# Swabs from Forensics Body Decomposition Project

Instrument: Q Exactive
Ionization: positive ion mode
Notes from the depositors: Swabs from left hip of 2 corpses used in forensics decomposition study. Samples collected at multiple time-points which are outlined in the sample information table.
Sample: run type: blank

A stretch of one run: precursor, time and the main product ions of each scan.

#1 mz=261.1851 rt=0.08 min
m/z 96.939 3% / 113.965 3% / 132.960 3% / 137.965 4% / 149.025 15% / 154.969 4% / 155.975 35% / 177.985 12% / 205.124 5% / 261.185 100%

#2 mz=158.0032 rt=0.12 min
m/z 90.948 12% / 97.008 36% / 106.992 42% / 113.965 20% / 125.003 100% / 128.951 45% / 131.974 18% / 135.945 24% / 146.961 30% / 153.956 17%

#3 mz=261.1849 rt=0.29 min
m/z 85.024 2% / 149.023 24% / 158.923 3% / 205.125 14% / 261.185 100%

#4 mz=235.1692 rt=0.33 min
m/z 79.028 3% / 95.087 6% / 105.071 5% / 149.886 4% / 179.109 22% / 235.173 100%

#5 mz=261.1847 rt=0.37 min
m/z 116.054 4% / 120.082 3% / 149.024 24% / 205.125 11% / 261.184 100%

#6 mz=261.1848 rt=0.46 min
m/z 116.054 3% / 143.842 3% / 149.024 24% / 187.214 3% / 205.124 5% / 261.185 100%

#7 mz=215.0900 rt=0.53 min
m/z 84.960 44% / 102.972 10% / 157.026 100% / 158.930 19% / 176.941 34% / 192.948 41% / 193.950 38% / 194.952 13% / 204.936 21% / 215.089 62%

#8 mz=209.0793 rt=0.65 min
m/z 84.960 17% / 149.062 30% / 185.928 34% / 186.968 38% / 190.934 25% / 192.102 28% / 200.922 65% / 203.938 100% / 204.942 11% / 209.082 16%

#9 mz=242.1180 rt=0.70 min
m/z 95.087 4% / 105.034 100% / 106.038 10% / 123.082 3% / 195.946 9% / 196.943 10% / 218.963 9% / 219.958 5% / 238.918 4% / 242.117 29%

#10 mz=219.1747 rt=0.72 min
m/z 84.960 21% / 90.978 67% / 172.954 13% / 174.985 20% / 194.943 18% / 195.943 68% / 196.940 92% / 203.146 19% / 214.953 19% / 219.178 100%

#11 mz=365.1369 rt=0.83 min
m/z 86.978 4% / 90.978 11% / 140.069 9% / 341.237 7% / 343.886 8% / 365.135 100%

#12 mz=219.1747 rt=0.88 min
m/z 84.961 17% / 90.977 56% / 172.955 15% / 174.985 20% / 194.944 20% / 195.943 65% / 196.940 100% / 203.146 16% / 214.954 12% / 219.174 89%

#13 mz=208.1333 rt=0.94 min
m/z 84.960 15% / 149.060 60% / 174.985 25% / 184.969 100% / 185.928 24% / 185.972 8% / 186.965 35% / 192.105 19% / 203.938 91% / 208.136 56%

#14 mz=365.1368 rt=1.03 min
m/z 90.978 17% / 139.165 7% / 140.069 12% / 281.303 6% / 304.840 6% / 343.889 7% / 365.135 100%

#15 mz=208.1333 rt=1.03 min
m/z 84.960 16% / 107.051 9% / 149.060 67% / 174.985 18% / 184.969 100% / 185.928 27% / 186.968 39% / 192.105 15% / 203.938 78% / 208.136 55%

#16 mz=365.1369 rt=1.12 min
m/z 90.978 10% / 140.070 12% / 238.114 6% / 365.136 100%

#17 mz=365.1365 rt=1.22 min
m/z 90.978 13% / 92.109 5% / 140.069 12% / 202.167 5% / 288.905 6% / 365.136 100%

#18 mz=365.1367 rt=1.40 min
m/z 90.978 19% / 130.830 6% / 140.070 9% / 344.196 7% / 365.136 100%

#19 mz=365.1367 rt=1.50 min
m/z 88.072 5% / 90.978 12% / 140.070 7% / 174.218 7% / 220.937 6% / 224.945 6% / 269.762 6% / 351.882 6% / 365.136 100%

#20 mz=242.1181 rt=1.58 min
m/z 95.087 4% / 105.034 100% / 106.038 8% / 194.946 5% / 195.945 9% / 196.942 11% / 218.962 10% / 219.959 10% / 220.909 10% / 242.117 37%

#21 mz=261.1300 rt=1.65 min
m/z 84.961 15% / 90.978 4% / 116.054 3% / 120.082 3% / 149.025 13% / 203.072 4% / 237.912 12% / 238.932 7% / 256.942 4% / 261.131 100%

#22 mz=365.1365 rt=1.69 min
m/z 90.978 11% / 140.069 7% / 302.775 5% / 312.368 5% / 365.135 100%

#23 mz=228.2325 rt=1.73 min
m/z 81.071 4% / 84.961 11% / 128.952 4% / 148.089 9% / 163.943 14% / 181.952 6% / 200.922 32% / 211.126 23% / 218.929 19% / 228.232 100%

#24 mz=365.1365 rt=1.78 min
m/z 90.978 25% / 101.001 5% / 140.069 9% / 314.898 8% / 365.136 100%

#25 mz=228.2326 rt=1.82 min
m/z 81.071 4% / 84.961 5% / 148.089 12% / 163.943 14% / 181.954 11% / 189.115 4% / 200.919 28% / 211.130 22% / 218.933 17% / 228.236 100%

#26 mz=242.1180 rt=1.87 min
m/z 81.071 3% / 105.035 100% / 106.038 4% / 194.947 3% / 195.945 5% / 196.942 10% / 218.962 5% / 219.958 11% / 220.907 7% / 242.118 30%

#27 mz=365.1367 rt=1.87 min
m/z 90.978 26% / 140.032 6% / 283.039 8% / 354.703 7% / 365.136 100%

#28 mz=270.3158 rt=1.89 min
m/z 84.961 14% / 174.902 9% / 186.224 9% / 192.911 16% / 210.924 9% / 228.916 7% / 238.919 7% / 248.904 13% / 266.911 16% / 270.315 100%

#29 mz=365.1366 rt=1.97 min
m/z 79.103 6% / 89.006 6% / 90.978 11% / 109.018 6% / 113.964 7% / 139.849 7% / 140.069 14% / 338.673 7% / 365.135 100%

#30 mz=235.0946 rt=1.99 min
m/z 99.987 25% / 117.998 24% / 177.057 20% / 183.912 26% / 201.923 26% / 203.941 16% / 213.923 100% / 219.936 14% / 231.937 17% / 235.094 41%

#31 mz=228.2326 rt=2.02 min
m/z 84.961 13% / 148.089 11% / 163.943 13% / 181.953 11% / 186.958 3% / 189.115 3% / 200.919 31% / 211.129 12% / 218.932 15% / 228.232 100%

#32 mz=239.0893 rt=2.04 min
m/z 84.961 21% / 89.060 38% / 103.077 18% / 133.087 19% / 192.949 7% / 194.943 100% / 212.957 8% / 216.056 8% / 217.959 90% / 239.093 72%

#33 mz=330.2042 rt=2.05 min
m/z 124.087 55% / 148.089 12% / 149.060 80% / 165.114 57% / 166.100 22% / 207.124 100% / 208.129 11% / 269.276 7% / 306.893 10% / 308.900 8%

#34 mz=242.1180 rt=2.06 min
m/z 84.961 3% / 105.035 100% / 106.038 5% / 109.102 2% / 117.885 2% / 195.945 7% / 196.942 9% / 200.919 3% / 220.908 3% / 242.118 27%

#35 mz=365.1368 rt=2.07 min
m/z 90.978 24% / 140.070 7% / 315.890 5% / 343.884 5% / 365.136 100%

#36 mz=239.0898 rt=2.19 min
m/z 84.960 31% / 89.061 47% / 133.087 17% / 193.950 9% / 194.943 100% / 200.069 6% / 215.966 6% / 216.057 18% / 217.959 100% / 239.089 62%

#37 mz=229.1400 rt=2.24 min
m/z 84.960 46% / 107.062 8% / 124.088 17% / 148.089 20% / 164.985 8% / 192.911 35% / 200.922 23% / 210.924 22% / 218.933 24% / 229.141 100%

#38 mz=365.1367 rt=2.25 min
m/z 78.025 5% / 90.978 13% / 125.036 5% / 140.069 7% / 206.931 8% / 358.008 6% / 365.135 100%

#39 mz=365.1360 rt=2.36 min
m/z 90.978 100% / 190.868 49% / 260.895 48%

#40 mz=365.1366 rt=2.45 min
m/z 90.978 17% / 91.926 5% / 105.118 5% / 206.932 8% / 224.942 6% / 257.014 4% / 365.136 100%

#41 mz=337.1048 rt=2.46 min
m/z 80.949 1% / 149.071 10% / 150.075 1% / 155.800 1% / 179.000 1% / 296.156 4% / 315.890 2% / 337.104 100%

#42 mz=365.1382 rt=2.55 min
m/z 90.978 22% / 102.099 6% / 114.120 6% / 138.822 5% / 193.947 5% / 198.245 5% / 252.855 6% / 365.135 100%

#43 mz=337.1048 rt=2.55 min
m/z 89.061 2% / 149.071 27% / 150.076 1% / 180.897 1% / 264.148 1% / 279.102 1% / 296.126 1% / 296.156 6% / 315.889 2% / 337.104 100%

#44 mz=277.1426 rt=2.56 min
m/z 80.948 29% / 87.045 16% / 149.023 64% / 183.914 6% / 213.923 42% / 219.059 6% / 231.935 8% / 254.911 26% / 272.925 20% / 277.141 100%

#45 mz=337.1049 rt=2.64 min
m/z 148.088 2% / 149.071 13% / 217.907 1% / 232.931 1% / 235.114 1% / 279.105 5% / 296.156 4% / 315.889 3% / 337.104 100%

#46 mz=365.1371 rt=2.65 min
m/z 90.978 100% / 105.124 23% / 110.938 24% / 195.064 24% / 201.223 32% / 206.931 43% / 315.884 30% / 347.116 24% / 349.945 30%

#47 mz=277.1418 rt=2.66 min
m/z 80.948 21% / 87.045 4% / 149.023 40% / 213.922 27% / 219.060 4% / 231.936 3% / 236.943 3% / 254.915 15% / 272.926 9% / 277.141 100%

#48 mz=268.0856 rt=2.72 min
m/z 105.035 9% / 136.064 8% / 189.046 6% / 227.059 45% / 228.065 5% / 245.047 6% / 245.069 100% / 246.077 12% / 263.080 62% / 264.086 5%

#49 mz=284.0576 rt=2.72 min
m/z 89.061 3% / 90.949 3% / 187.007 3% / 225.024 5% / 243.036 8% / 245.074 10% / 261.042 100% / 262.050 19% / 263.083 5% / 279.056 5%

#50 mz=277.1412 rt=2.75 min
m/z 80.949 25% / 84.961 5% / 149.023 70% / 213.923 32% / 219.060 17% / 231.936 7% / 236.942 7% / 254.914 24% / 272.925 10% / 277.141 100%

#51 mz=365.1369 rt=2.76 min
m/z 90.978 5% / 140.070 19% / 150.877 5% / 243.106 5% / 365.137 100%

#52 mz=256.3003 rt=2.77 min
m/z 84.961 21% / 140.068 100% / 144.176 12% / 158.928 17% / 176.941 18% / 204.934 17% / 232.928 43% / 234.955 21% / 250.938 32% / 256.304 97%

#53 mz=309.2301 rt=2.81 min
m/z 99.082 7% / 117.091 100% / 147.081 8% / 175.078 22% / 175.135 20% / 245.069 40% / 248.790 7% / 251.110 27% / 263.081 48% / 286.928 6%

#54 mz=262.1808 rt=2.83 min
m/z 84.961 19% / 90.978 10% / 175.029 6% / 189.094 4% / 193.041 4% / 238.932 5% / 240.913 11% / 256.885 4% / 256.943 6% / 262.180 100%

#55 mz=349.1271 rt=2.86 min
m/z 82.946 1% / 90.978 8% / 145.838 1% / 173.069 16% / 214.191 1% / 245.254 1% / 263.842 1% / 349.127 100%

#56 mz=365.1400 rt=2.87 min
m/z 90.978 24% / 117.032 5% / 140.070 23% / 206.931 9% / 338.663 6% / 350.383 6% / 365.143 100%

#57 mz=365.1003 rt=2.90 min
m/z 84.072 12% / 90.978 47% / 140.069 22% / 200.193 13% / 206.931 21% / 224.942 22% / 309.310 12% / 365.104 100%

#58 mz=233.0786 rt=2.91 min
m/z 84.960 56% / 88.023 18% / 99.987 49% / 117.998 43% / 176.941 25% / 193.134 24% / 206.982 16% / 210.954 55% / 228.965 31% / 233.078 100%

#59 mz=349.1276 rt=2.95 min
m/z 90.977 12% / 162.036 1% / 173.069 13% / 190.036 1% / 343.382 2% / 349.127 100%

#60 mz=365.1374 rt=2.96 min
m/z 90.978 23% / 140.069 7% / 206.930 8% / 268.108 5% / 365.143 100%

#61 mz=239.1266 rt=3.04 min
m/z 84.961 32% / 89.060 49% / 95.087 16% / 109.102 10% / 133.088 25% / 194.944 87% / 216.056 15% / 217.960 73% / 234.963 8% / 239.125 100%

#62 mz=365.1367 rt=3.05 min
m/z 90.978 100% / 111.000 27% / 123.916 28% / 136.889 27% / 157.980 27% / 181.056 31% / 181.842 29% / 224.942 56% / 286.754 29% / 322.370 37%

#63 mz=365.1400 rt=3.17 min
m/z 90.978 16% / 117.092 9% / 140.069 5% / 204.761 5% / 206.930 8% / 215.129 6% / 220.938 5% / 224.942 9% / 365.143 100%

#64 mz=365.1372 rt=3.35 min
m/z 80.949 4% / 90.978 22% / 140.070 6% / 206.932 5% / 214.917 4% / 224.943 16% / 239.100 4% / 365.142 100%

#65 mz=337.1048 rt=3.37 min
m/z 80.949 2% / 87.045 1% / 149.071 7% / 165.208 1% / 296.154 4% / 314.880 1% / 315.892 2% / 337.104 100%

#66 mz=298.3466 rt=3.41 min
m/z 84.961 3% / 89.061 6% / 107.044 2% / 133.087 3% / 149.098 3% / 186.224 13% / 283.179 5% / 298.347 100%

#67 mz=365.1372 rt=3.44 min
m/z 90.978 100% / 140.070 28% / 206.931 30% / 224.942 36% / 311.121 21%

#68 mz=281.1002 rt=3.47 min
m/z 80.949 5% / 82.946 5% / 84.961 13% / 87.046 6% / 89.060 5% / 95.087 6% / 195.066 36% / 226.081 5% / 232.930 7% / 281.104 100%

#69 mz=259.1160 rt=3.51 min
m/z 84.961 29% / 87.045 33% / 94.036 9% / 149.025 15% / 172.955 34% / 194.945 10% / 217.962 10% / 237.911 14% / 255.923 11% / 259.119 100%

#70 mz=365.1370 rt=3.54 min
m/z 84.969 4% / 90.978 20% / 140.069 7% / 163.875 5% / 193.904 5% / 206.931 7% / 213.169 5% / 220.937 5% / 224.942 21% / 365.142 100%

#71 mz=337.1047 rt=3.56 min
m/z 80.949 2% / 149.071 7% / 157.167 1% / 232.931 2% / 255.092 1% / 273.101 8% / 291.111 10% / 296.156 5% / 307.186 1% / 337.104 100%

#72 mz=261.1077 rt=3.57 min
m/z 84.961 51% / 90.978 73% / 116.054 12% / 149.025 37% / 175.030 18% / 203.112 8% / 237.912 33% / 238.933 18% / 256.944 12% / 261.111 100%

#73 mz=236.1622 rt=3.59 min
m/z 84.961 12% / 137.097 22% / 177.057 26% / 179.109 44% / 183.915 29% / 190.990 10% / 201.925 28% / 203.940 13% / 212.967 11% / 213.923 100%

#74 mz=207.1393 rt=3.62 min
m/z 84.960 100% / 102.972 20% / 120.983 8% / 125.988 18% / 143.997 48% / 148.087 8% / 149.060 21% / 165.114 16% / 184.969 9% / 207.139 7%

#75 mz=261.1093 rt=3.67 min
m/z 84.961 91% / 90.977 100% / 93.009 14% / 149.025 52% / 189.093 13% / 190.116 12% / 221.166 21% / 237.911 20% / 238.932 39% / 256.884 14%

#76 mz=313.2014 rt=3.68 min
m/z 105.035 10% / 124.089 10% / 148.089 10% / 149.060 67% / 189.116 12% / 192.913 4% / 230.143 9% / 248.905 11% / 266.914 5% / 313.198 100%

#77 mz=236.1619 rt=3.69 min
m/z 87.045 11% / 149.061 8% / 172.954 9% / 177.057 19% / 179.108 10% / 183.915 22% / 201.925 24% / 203.941 16% / 213.922 100% / 231.937 11%

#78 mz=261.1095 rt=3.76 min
m/z 84.961 39% / 90.978 57% / 116.054 12% / 149.024 16% / 186.187 11% / 205.125 14% / 214.220 100% / 237.911 15% / 238.933 16% / 242.726 8%

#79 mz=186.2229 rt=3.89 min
m/z 84.960 28% / 88.022 28% / 105.935 11% / 123.947 13% / 128.951 11% / 146.962 12% / 163.942 22% / 177.018 15% / 181.954 19% / 186.222 100%

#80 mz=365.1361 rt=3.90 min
m/z 90.978 27% / 140.069 7% / 200.240 31% / 206.931 6% / 224.943 22% / 365.137 100%

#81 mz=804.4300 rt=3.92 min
m/z 90.890 6% / 100.077 7% / 135.082 53% / 209.120 13% / 268.747 7% / 391.715 6% / 446.260 14% / 593.773 7% / 804.432 100%

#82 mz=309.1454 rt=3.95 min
m/z 80.949 5% / 89.060 3% / 175.076 5% / 175.217 3% / 182.155 7% / 208.214 3% / 210.149 36% / 286.924 14% / 287.119 6% / 309.146 100%

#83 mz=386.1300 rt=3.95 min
m/z 156.013 5% / 193.943 4% / 213.926 4% / 229.109 40% / 230.116 30% / 231.123 31% / 232.931 6% / 253.098 4% / 269.967 4% / 386.128 100%

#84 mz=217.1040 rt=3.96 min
m/z 80.949 4% / 81.071 2% / 126.129 2% / 157.028 6% / 172.133 9% / 172.953 13% / 190.966 4% / 194.943 14% / 195.945 2% / 217.105 100%

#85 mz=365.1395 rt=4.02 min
m/z 90.978 22% / 123.934 5% / 140.068 49% / 195.064 7% / 200.240 17% / 206.931 8% / 224.942 8% / 239.248 5% / 281.104 18% / 365.136 100%

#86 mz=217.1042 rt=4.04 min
m/z 80.949 6% / 105.035 2% / 126.129 4% / 157.028 5% / 172.136 11% / 172.953 12% / 190.965 5% / 194.943 15% / 203.145 2% / 217.105 100%

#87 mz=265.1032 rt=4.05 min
m/z 84.961 14% / 107.087 16% / 120.082 46% / 131.072 14% / 136.076 100% / 188.109 15% / 206.120 46% / 219.091 77% / 220.907 29% / 237.104 54%

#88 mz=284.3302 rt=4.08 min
m/z 80.949 5% / 84.961 3% / 90.065 3% / 95.087 3% / 186.224 22% / 202.917 3% / 204.935 3% / 249.190 3% / 284.330 100%

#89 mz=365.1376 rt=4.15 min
m/z 90.978 16% / 102.990 5% / 140.068 32% / 200.239 11% / 224.942 8% / 365.136 100%

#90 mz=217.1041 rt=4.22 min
m/z 80.949 4% / 82.946 4% / 126.129 5% / 154.943 3% / 157.026 9% / 172.133 11% / 172.953 12% / 190.966 5% / 194.947 10% / 217.105 100%

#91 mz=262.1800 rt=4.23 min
m/z 84.960 24% / 90.978 26% / 102.972 4% / 109.102 4% / 116.054 4% / 123.119 3% / 205.090 4% / 240.912 7% / 256.944 6% / 262.183 100%

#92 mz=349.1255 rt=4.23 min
m/z 80.949 6% / 82.946 6% / 83.905 3% / 90.978 45% / 113.061 30% / 173.069 15% / 232.932 5% / 250.941 5% / 297.051 4% / 349.127 100%

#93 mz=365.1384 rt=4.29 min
m/z 80.949 4% / 90.978 19% / 100.041 4% / 140.070 7% / 200.240 18% / 220.937 7% / 224.942 8% / 301.137 7% / 319.148 8% / 365.136 100%

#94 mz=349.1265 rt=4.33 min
m/z 82.946 7% / 90.978 42% / 149.062 6% / 170.932 6% / 173.070 9% / 232.931 6% / 282.908 5% / 289.033 4% / 305.178 5% / 349.126 100%

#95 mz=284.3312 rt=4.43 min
m/z 80.949 9% / 95.087 6% / 99.082 65% / 107.989 6% / 172.208 7% / 176.078 6% / 186.222 100% / 187.227 17% / 240.232 38% / 245.082 10%

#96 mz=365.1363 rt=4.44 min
m/z 80.949 14% / 90.978 21% / 121.953 5% / 140.070 10% / 197.921 5% / 200.239 9% / 206.931 8% / 224.942 22% / 365.136 100%

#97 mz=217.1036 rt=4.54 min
m/z 80.949 6% / 82.946 2% / 90.978 2% / 126.129 4% / 157.028 5% / 172.134 12% / 172.953 12% / 190.966 6% / 194.947 6% / 217.104 100%

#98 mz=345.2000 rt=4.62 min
m/z 80.949 28% / 90.978 5% / 106.130 3% / 124.857 3% / 149.854 3% / 192.147 3% / 232.931 4% / 278.895 4% / 340.262 3% / 345.203 100%

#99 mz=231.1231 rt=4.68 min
m/z 84.961 18% / 124.089 18% / 148.089 24% / 149.072 14% / 174.130 20% / 189.116 20% / 190.100 17% / 204.935 7% / 212.240 16% / 231.126 100%

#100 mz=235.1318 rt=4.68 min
m/z 95.087 30% / 99.989 67% / 117.998 62% / 177.057 33% / 179.072 16% / 179.109 41% / 183.914 14% / 206.982 29% / 213.926 100% / 235.132 87%
